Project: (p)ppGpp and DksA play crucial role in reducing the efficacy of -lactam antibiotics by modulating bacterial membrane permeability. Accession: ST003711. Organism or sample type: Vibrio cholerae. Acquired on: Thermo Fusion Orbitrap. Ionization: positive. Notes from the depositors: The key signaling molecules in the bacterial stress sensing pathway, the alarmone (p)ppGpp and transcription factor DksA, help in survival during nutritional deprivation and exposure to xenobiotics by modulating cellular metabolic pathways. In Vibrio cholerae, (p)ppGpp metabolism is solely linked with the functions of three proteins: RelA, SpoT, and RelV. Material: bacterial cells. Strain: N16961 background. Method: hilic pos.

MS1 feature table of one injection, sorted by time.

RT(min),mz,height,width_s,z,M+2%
7.85,360.9781,1.0e4,112,-,-
7.88,136.0618,6.7e4,742,1,-
7.88,194.1176,5.1e4,774,-,-
7.88,350.7511,1.5e4,48,-,-
7.88,318.8163,1.0e4,53,-,-
7.88,115.0503,7.9e3,332,-,-
7.88,514.7052,7.4e3,34,-,-
7.88,376.7930,6.8e3,18,-,-
7.88,473.2647,6.7e3,50,-,-
7.88,344.2657,5.9e3,48,-,-
7.91,274.8265,2.6e4,60,-,-
7.91,354.7458,6.9e3,44,-,-
7.91,476.7313,6.2e3,39,-,-
7.91,580.7292,6.1e3,55,-,-
7.91,564.7554,5.9e3,41,-,-
7.91,684.2029,5.9e3,30,-,-
7.91,380.8166,5.8e3,28,-,-
7.94,156.0768,2.6e4,87,-,-
7.94,152.0918,2.2e4,9,-,-
7.94,366.7250,1.6e4,94,-,-
7.94,376.7750,9.4e3,25,-,-
7.94,288.7739,7.2e3,90,-,-
7.94,382.7959,7.0e3,35,-,-
7.94,228.8130,6.4e3,114,-,-
7.94,296.7876,6.3e3,28,-,-
7.94,290.2771,6.2e3,48,-,-
7.94,410.7071,6.2e3,21,-,-
7.94,576.6876,6.0e3,25,-,-
7.97,530.6793,6.1e3,48,-,-
7.97,378.7723,5.6e3,25,-,-
8.00,292.7926,2.6e4,76,-,-
8.00,348.7591,1.5e4,121,-,-
8.00,350.7565,1.1e4,64,-,-
8.00,390.7696,1.0e4,46,-,-
8.00,270.8027,9.6e3,34,-,-
8.03,98.9190,1.7e4,59,-,-
8.03,452.7049,9.6e3,27,-,-
8.03,392.7670,6.9e3,112,-,-
8.03,256.8339,6.5e3,41,-,-
8.03,526.6375,5.8e3,16,-,-
8.03,550.6637,5.6e3,14,-,-
8.06,234.8339,2.4e4,213,-,-
8.06,356.7722,1.9e4,51,-,-
8.06,152.8883,1.2e4,172,-,-
8.06,392.7489,7.9e3,73,-,-
8.06,252.8575,7.2e3,35,-,-
8.09,216.8678,2.4e4,238,-,-
8.09,294.7899,1.8e4,76,-,-
8.09,133.1336,1.5e4,35,-,-
8.09,250.8653,1.4e4,547,-,-
8.09,492.7052,5.7e3,53,-,-
8.12,284.7794,1.3e4,50,-,-
8.12,330.7664,9.2e3,62,-,-
8.12,227.2231,6.7e3,103,-,-
8.12,446.1202,5.7e3,12,-,-
8.15,196.8779,4.9e4,140,-,-
8.15,468.6789,7.3e3,112,-,-
8.15,294.8549,7.0e3,74,-,-
8.15,122.0893,6.8e3,55,-,-
8.15,418.7727,6.6e3,57,-,-
8.15,331.0450,5.7e3,87,-,-
8.15,430.7048,5.7e3,71,-,-
8.18,89.1075,8.6e4,158,-,-
8.18,298.8710,8.4e3,55,-,-
8.18,442.6550,8.3e3,222,-,-
8.18,440.6577,6.6e3,21,-,-
8.18,484.2543,6.1e3,190,-,-
8.18,554.7056,5.7e3,43,-,-
8.21,116.0529,8.0e3,240,-,-
8.21,450.7076,6.3e3,35,-,-
8.24,158.9220,2.6e4,87,-,-
8.24,270.8104,1.7e4,131,-,-
8.24,368.7224,1.6e4,96,-,-
8.24,370.7199,9.1e3,117,-,-
8.24,218.8660,7.0e3,119,-,-
8.24,404.6991,6.9e3,99,-,-
8.24,290.8132,6.3e3,55,-,-
8.24,230.8101,5.8e3,51,-,-
8.27,161.1285,2.6e4,9,-,-
8.27,328.7691,1.3e4,64,-,-
8.30,308.7665,2.4e4,414,-,-
8.30,144.1020,1.0e4,18,-,-
8.30,426.6810,8.0e3,66,-,-
8.30,394.7463,6.8e3,46,-,-
8.30,221.1536,6.8e3,153,-,-
8.33,298.8136,2.0e4,346,-,-
8.33,286.7767,1.5e4,110,-,-
8.33,302.7456,9.6e3,137,-,-
8.33,380.6725,7.6e3,117,-,-
8.33,466.6816,7.4e3,32,-,-
8.33,235.1904,6.1e3,83,-,-
8.36,116.0707,2.1e4,114,-,-
8.36,304.7427,1.3e4,213,-,-
8.36,115.0867,1.2e4,263,-,-
8.36,306.7400,7.9e3,121,-,-
8.36,255.2431,6.7e3,83,-,-
8.36,418.6758,6.7e3,37,-,-
8.36,388.3422,6.2e3,154,-,-
8.36,362.7068,5.8e3,43,-,-
8.39,174.8960,4.0e4,266,-,-
8.39,133.0972,1.7e4,14,-,-
8.39,213.2074,9.2e3,300,-,-
8.39,198.8760,8.1e3,41,-,-
8.39,99.0554,6.0e3,105,-,-
8.39,528.6819,5.7e3,37,-,-
8.39,143.1067,5.7e3,34,-,-
8.42,145.1336,1.0e4,23,-,-
8.42,312.7615,7.1e3,27,-,-
8.45,260.1969,1.0e4,9,-,-
8.45,137.1074,5.9e3,87,-,-
8.50,130.0863,9.2e4,14,1,-
8.50,280.9832,2.1e4,11,-,-
8.50,207.0506,1.4e4,14,-,-
8.50,265.0092,1.1e4,11,-,-
8.50,356.9131,1.0e4,11,-,-
8.50,176.8941,8.2e3,142,-,-
8.50,289.1412,7.5e3,103,-,-
8.50,298.9546,6.8e3,9,-,-
8.50,570.6795,5.8e3,25,-,-
8.53,102.0915,7.3e4,18,-,-
8.53,84.0809,5.9e4,16,-,-
8.53,128.0707,2.2e4,16,-,-
8.53,99.0918,2.2e4,14,-,-
8.53,100.0758,1.8e4,35,-,-
8.53,296.9572,1.5e4,12,-,-
8.53,354.9158,1.2e4,14,-,-
8.53,346.7405,1.1e4,144,-,-
8.53,129.1023,9.3e3,170,-,-
8.53,338.9419,7.9e3,11,-,-
8.53,85.0649,7.7e3,7,-,-
8.53,223.0246,7.4e3,9,-,-
8.53,308.7720,5.7e3,28,-,-
8.56,282.9806,8.0e3,11,-,-
8.59,213.0748,2.0e4,12,-,-
8.59,191.1390,1.7e4,14,-,-
8.59,189.1598,9.9e3,14,-,-
8.59,146.0924,9.9e3,14,-,-
8.59,251.0307,7.6e3,12,-,-
8.59,115.0885,6.2e3,89,-,-
8.59,128.0819,5.7e3,20,-,-
8.59,355.0115,5.6e3,67,-,-
8.62,127.0979,6.0e4,14,-,-
8.62,112.0870,2.7e4,12,-,-
8.62,70.0653,2.4e4,14,-,-
8.62,129.1136,1.4e4,12,-,-
8.62,232.1656,1.4e4,11,-,-
8.62,332.8110,9.5e3,302,-,-
8.62,145.1084,9.1e3,12,-,-
8.62,197.1009,8.9e3,11,-,-
8.62,235.0568,7.9e3,9,-,-
8.65,508.6792,6.6e3,254,-,-
8.65,300.8117,6.6e3,154,-,-
8.65,334.8087,5.6e3,39,-,-
8.68,344.7431,1.4e4,161,-,-
8.68,128.1071,7.2e3,30,-,-
8.71,290.2771,7.3e3,12,-,-
8.71,466.6815,6.2e3,48,-,-
8.71,143.0816,5.6e3,20,-,-
8.74,84.0445,6.3e3,71,-,-
8.77,393.2861,5.2e4,335,-,-
8.77,420.6730,7.6e3,234,-,-
8.77,408.7410,7.3e3,59,-,-
8.77,85.0762,5.9e3,43,-,-
8.80,306.7872,9.9e3,119,-,-
8.80,272.8080,8.4e3,89,-,-
8.80,242.2843,8.2e3,261,-,-
8.80,73.0843,7.1e3,98,-,-
8.80,268.1041,6.8e3,51,-,-
8.80,90.1108,5.9e3,78,-,-
8.83,86.0966,9.7e3,202,-,-
8.83,315.2531,9.2e3,105,-,-
8.83,452.6077,6.5e3,48,-,-
8.83,323.2987,6.4e3,73,-,-
8.86,176.0932,1.0e4,231,-,-
8.86,394.7465,7.3e3,21,-,-
8.89,308.7845,8.4e3,85,-,-
8.89,200.1839,7.0e3,211,-,-
8.95,290.8004,2.0e4,486,-,-
8.95,207.1591,5.9e3,25,-,-
8.98,212.8518,4.6e4,305,-,-
8.98,230.8101,6.0e3,11,-,-
8.98,306.2639,5.8e3,57,-,-
8.98,110.0714,5.8e3,12,-,-
9.04,360.7094,9.4e3,197,-,-
9.04,199.1917,6.7e3,92,-,-
9.04,444.4049,6.4e3,90,-,-
9.07,214.8499,1.3e4,110,-,-
9.07,185.1172,5.8e3,209,-,-
9.07,610.6330,5.7e3,74,-,-
9.10,251.9811,1.0e4,211,-,-
9.10,153.0910,8.2e3,37,-,-
9.10,418.6757,7.9e3,115,-,-
9.10,392.7489,6.9e3,20,-,-
9.10,376.7879,6.3e3,20,-,-
9.13,378.6809,7.5e3,261,-,-
9.15,168.1230,6.6e3,35,-,-
9.15,568.6352,5.6e3,112,-,-
9.18,297.2285,4.8e4,14,1,-
9.18,283.2129,3.0e4,14,-,-
9.18,72.0445,5.7e3,35,-,-
